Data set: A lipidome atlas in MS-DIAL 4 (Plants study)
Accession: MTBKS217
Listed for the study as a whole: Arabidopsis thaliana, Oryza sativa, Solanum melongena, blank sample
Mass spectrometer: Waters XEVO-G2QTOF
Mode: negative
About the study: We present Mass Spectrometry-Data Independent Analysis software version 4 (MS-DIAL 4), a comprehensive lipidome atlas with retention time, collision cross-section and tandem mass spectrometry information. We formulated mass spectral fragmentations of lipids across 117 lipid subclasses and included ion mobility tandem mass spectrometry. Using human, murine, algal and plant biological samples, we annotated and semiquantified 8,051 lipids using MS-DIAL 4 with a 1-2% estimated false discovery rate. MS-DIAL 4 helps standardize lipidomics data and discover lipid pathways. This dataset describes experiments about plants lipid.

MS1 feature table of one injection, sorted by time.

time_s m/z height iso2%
129 656.394 5.2e2 -
129 662.338 6.4e2 -
129 148.053 2.4e2 -
130 261.890 2.8e2 -
131 628.374 2.5e2 -
131 223.839 2.3e2 -
131 116.929 2.9e2 -
132 199.804 5.6e2 -
132 297.870 5.4e2 -
132 399.926 2.8e2 -
133 662.337 3.1e2 -
133 299.003 2.6e2 -
133 145.925 4.5e2 -
133 322.715 3.2e2 -
133 261.894 3.2e2 -
133 142.884 2.8e2 -
133 146.966 2.5e2 -
133 473.331 3.7e2 -
133 106.039 2.7e2 -
133 107.024 2.7e2 -
134 195.814 4.5e2 -
134 478.134 4.4e2 -
134 129.939 3.4e2 -
134 124.049 2.7e2 -
134 784.474 3.6e2 -
134 391.245 2.9e2 -
134 123.057 3.2e2 -
134 400.280 2.7e2 -
134 189.860 2.6e2 -
134 124.054 4.5e2 -
134 322.721 3.8e2 -
135 160.842 2.5e2 -
135 102.934 2.5e2 -
135 159.977 5.3e2 -
135 480.131 2.4e2 -
135 271.230 5.1e2 -
135 231.936 2.6e2 -
136 101.932 3.7e2 -
136 195.811 4.8e2 -
136 148.053 3.0e2 -
136 741.426 3.0e2 -
136 129.936 2.9e2 -
136 479.141 3.1e2 -
137 197.809 5.6e2 -
137 320.713 2.9e2 -
137 322.713 2.6e2 -
137 480.138 5.9e2 -
137 357.887 3.7e2 -
137 391.239 3.6e2 -
137 125.034 2.4e2 -
137 514.110 6.8e2 -
137 493.299 4.3e2 -
138 498.194 3.9e2 -
138 195.817 3.4e2 -
138 823.489 5.3e2 -
138 518.114 4.4e2 -
138 113.005 2.5e2 -
138 479.129 2.5e2 -
139 159.980 4.7e2 -
139 322.721 2.7e2 -
139 123.057 2.7e2 -
139 124.053 2.9e2 -
139 840.476 2.6e2 -
139 359.877 2.4e2 -
139 134.897 2.3e2 -
139 146.968 2.8e2 -
139 1013.589 2.5e2 -
139 261.893 4.3e2 -
140 322.711 2.9e2 -
140 263.894 2.9e2 -
140 146.938 2.5e2 -
140 297.869 4.2e2 -
140 320.718 3.1e2 -
141 324.712 3.1e2 -
141 102.935 2.5e2 -
141 813.446 3.1e2 -
141 815.459 2.7e2 -
141 610.364 2.6e2 -
141 824.499 3.3e2 -
142 134.037 3.0e2 -
142 106.042 3.4e2 -
142 765.441 3.3e2 -
142 823.481 5.8e2 -
142 777.481 2.9e2 -
142 507.315 2.7e2 -
142 160.841 2.7e2 -
144 423.146 6.3e2 -
144 398.116 6.1e2 -
144 199.809 3.6e2 -
144 120.057 2.5e2 -
144 658.412 6.8e2 -
144 1093.635 4.0e2 -
144 227.201 3.8e2 -
144 319.771 3.3e2 -
144 145.925 2.4e2 -
145 159.976 6.5e2 -
145 760.260 2.6e2 -
145 774.467 2.6e2 -
145 839.476 2.6e2 -
146 783.474 4.6e2 -
